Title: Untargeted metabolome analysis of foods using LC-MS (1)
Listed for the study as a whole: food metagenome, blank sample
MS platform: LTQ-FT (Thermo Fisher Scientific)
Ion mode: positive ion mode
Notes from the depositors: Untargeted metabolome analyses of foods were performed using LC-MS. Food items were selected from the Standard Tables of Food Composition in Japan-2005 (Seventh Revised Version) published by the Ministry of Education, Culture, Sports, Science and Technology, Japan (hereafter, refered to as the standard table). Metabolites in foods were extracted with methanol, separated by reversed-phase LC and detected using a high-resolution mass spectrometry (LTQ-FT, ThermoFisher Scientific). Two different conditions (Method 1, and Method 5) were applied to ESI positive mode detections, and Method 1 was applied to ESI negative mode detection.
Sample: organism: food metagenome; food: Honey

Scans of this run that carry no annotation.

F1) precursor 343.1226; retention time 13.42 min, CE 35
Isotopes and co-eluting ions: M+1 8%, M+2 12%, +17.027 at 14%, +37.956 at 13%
181.012	75
199.129	115
237.134	77
252.180	200
265.141	151
270.188	104
277.190	77
288.823	157
306.365	218
307.241	174
315.200	88
324.163	524
325.120	999
325.967	153

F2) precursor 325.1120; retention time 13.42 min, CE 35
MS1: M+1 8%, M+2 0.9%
146.846	42
162.984	64
164.918	107
242.929	44
255.030	91
261.228	85
270.990	70
273.009	288
288.958	103
290.182	160
290.891	999
297.061	45
299.113	51
309.068	489

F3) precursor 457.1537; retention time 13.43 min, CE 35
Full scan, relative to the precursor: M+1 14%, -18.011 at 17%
246.971	255
276.919	293
321.272	348
331.225	171
361.749	222
380.959	202
395.437	181
402.440	267
403.323	266
413.213	232
420.236	336
438.352	999
439.346	788
448.397	636

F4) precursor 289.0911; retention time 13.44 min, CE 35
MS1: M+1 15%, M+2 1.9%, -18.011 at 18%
116.945	89
126.929	230
144.919	114
165.111	77
172.997	73
199.157	116
211.003	199
223.078	125
229.075	111
240.977	99
243.072	247
253.122	465
260.980	100
271.003	999

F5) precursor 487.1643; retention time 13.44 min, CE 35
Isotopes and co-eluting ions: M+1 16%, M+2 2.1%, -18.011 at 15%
289.059	122
290.007	147
306.029	120
307.192	248
317.352	115
325.016	570
325.993	637
397.325	389
398.309	268
427.237	347
451.883	173
452.491	159
469.525	513
470.423	999

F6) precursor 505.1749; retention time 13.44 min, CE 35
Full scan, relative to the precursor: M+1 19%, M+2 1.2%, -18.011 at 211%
326.270	58
344.279	54
452.294	27
470.253	175
487.482	243
488.356	999

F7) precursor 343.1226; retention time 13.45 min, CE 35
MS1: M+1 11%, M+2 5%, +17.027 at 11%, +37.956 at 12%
181.029	43
216.799	43
236.953	65
252.236	129
263.010	64
265.244	103
270.857	97
289.056	137
295.161	48
296.264	48
297.108	48
306.701	144
324.200	409
325.157	999

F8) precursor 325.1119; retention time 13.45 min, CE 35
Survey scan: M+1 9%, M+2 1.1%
147.008	105
164.851	114
183.067	81
218.909	131
237.069	100
249.206	75
255.110	117
260.746	443
273.131	263
288.969	245
290.301	132
291.014	999
299.168	115
309.107	994

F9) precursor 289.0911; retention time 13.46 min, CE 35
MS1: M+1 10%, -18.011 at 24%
116.880	102
126.866	252
144.963	192
162.880	93
173.090	81
199.010	110
210.992	159
222.978	129
225.095	87
228.999	117
241.028	125
243.106	128
253.037	412
271.101	999

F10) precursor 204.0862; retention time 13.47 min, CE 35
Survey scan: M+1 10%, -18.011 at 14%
59.969	34
83.940	35
95.965	149
113.972	551
125.937	352
126.986	56
137.984	229
143.924	303
144.998	110
150.033	69
155.965	225
167.998	999
185.977	458
187.056	35

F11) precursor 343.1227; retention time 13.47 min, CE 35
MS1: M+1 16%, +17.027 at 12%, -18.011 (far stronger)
122.998	100
237.134	103
252.030	145
253.210	135
268.272	222
269.292	96
288.171	132
289.139	115
295.245	107
297.262	106
306.227	169
307.226	165
324.259	999
325.249	832

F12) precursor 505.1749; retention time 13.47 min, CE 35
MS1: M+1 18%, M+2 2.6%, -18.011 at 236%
326.142	77
470.221	103
488.243	999

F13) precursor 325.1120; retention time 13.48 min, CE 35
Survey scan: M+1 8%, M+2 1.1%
129.003	49
164.994	193
183.060	73
255.045	57
261.296	78
271.060	48
273.112	252
281.142	139
288.935	193
290.311	148
291.003	809
297.182	48
298.737	46
309.077	999

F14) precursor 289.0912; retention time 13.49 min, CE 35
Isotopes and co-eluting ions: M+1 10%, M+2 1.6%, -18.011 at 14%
98.950	54
116.880	96
126.901	242
145.008	106
173.015	110
199.066	73
211.048	139
223.062	190
225.166	53
228.995	67
241.073	72
243.048	120
252.965	356
271.034	999

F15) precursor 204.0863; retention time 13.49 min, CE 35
83.897	42
95.960	137
113.913	512
125.962	334
126.984	54
137.973	262
143.961	369
145.025	107
150.032	70
155.998	215
162.050	42
168.000	999
186.018	491
186.975	31

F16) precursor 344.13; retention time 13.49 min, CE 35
326.102	999

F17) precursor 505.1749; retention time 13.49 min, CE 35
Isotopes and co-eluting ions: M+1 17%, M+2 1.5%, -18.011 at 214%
182.107	37
326.193	73
344.209	23
470.329	63
488.137	999

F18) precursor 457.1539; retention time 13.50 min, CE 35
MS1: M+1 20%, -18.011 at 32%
228.282	26
276.259	58
277.079	34
278.187	21
294.133	92
295.198	24
328.170	21
409.088	23
420.182	85
422.109	47
438.269	999
439.378	110
440.354	42
447.413	89

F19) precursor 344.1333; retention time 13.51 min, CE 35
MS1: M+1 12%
326.110	999

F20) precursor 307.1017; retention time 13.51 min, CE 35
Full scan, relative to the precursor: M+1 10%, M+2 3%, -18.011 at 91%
129.067	65
162.979	66
199.134	111
204.157	58
204.963	105
216.033	63
217.086	183
218.973	103
228.873	145
242.943	81
260.089	125
261.048	141
271.102	221
289.137	999

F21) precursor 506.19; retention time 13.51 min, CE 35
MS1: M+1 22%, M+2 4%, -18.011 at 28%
182.109	79
326.227	105
344.327	21
470.248	72
487.462	134
488.235	999

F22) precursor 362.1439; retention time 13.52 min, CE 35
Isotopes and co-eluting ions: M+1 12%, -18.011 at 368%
181.090	135
199.098	195
199.974	107
223.048	66
260.089	124
262.264	78
270.129	74
278.145	198
307.291	224
313.233	78
315.285	195
325.349	259
343.270	999
344.334	487

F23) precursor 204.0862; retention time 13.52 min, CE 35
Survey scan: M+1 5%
83.951	36
84.936	31
95.918	140
113.921	544
125.945	380
127.014	61
137.954	226
144.014	376
145.027	97
150.031	78
156.055	240
162.113	35
167.947	999
185.990	547

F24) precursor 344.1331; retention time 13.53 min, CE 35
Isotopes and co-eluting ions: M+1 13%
326.120	999

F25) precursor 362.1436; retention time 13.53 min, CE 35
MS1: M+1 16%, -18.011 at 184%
136.039	73
179.957	95
182.093	102
199.071	99
241.175	87
259.965	208
270.293	80
278.169	235
315.233	383
316.231	212
325.260	144
326.179	203
343.262	999
344.275	564

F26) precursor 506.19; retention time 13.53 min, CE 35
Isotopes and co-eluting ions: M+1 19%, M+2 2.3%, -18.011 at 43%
165.035	27
182.056	170
326.142	109
344.091	48
470.147	77
487.729	358
488.353	999

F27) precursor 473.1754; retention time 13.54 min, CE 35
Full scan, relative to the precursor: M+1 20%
182.010	138
200.153	84
228.174	136
246.195	121
256.130	76
274.085	999
291.986	484
310.369	145
327.297	230
428.169	99
437.260	99
454.130	361
455.312	405
456.329	211

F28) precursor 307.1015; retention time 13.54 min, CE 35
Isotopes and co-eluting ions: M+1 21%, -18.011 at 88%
116.992	170
144.896	118
146.880	136
175.878	94
205.020	145
219.151	151
228.833	163
235.059	142
259.221	116
261.034	180
271.089	300
277.288	119
279.150	182
289.135	999

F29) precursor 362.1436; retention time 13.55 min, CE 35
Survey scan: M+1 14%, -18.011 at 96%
182.166	397
198.036	83
200.165	87
229.033	75
298.345	91
301.210	108
313.223	100
315.219	184
316.180	367
326.208	199
330.192	95
334.295	88
343.208	816
344.205	999

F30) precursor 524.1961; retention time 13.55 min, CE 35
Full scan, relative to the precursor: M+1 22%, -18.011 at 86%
182.074	518
235.271	69
344.155	115
361.730	123
433.444	100
444.248	107
462.270	75
470.063	164
480.072	64
488.156	169
497.001	136
506.166	999
507.035	71
509.148	97
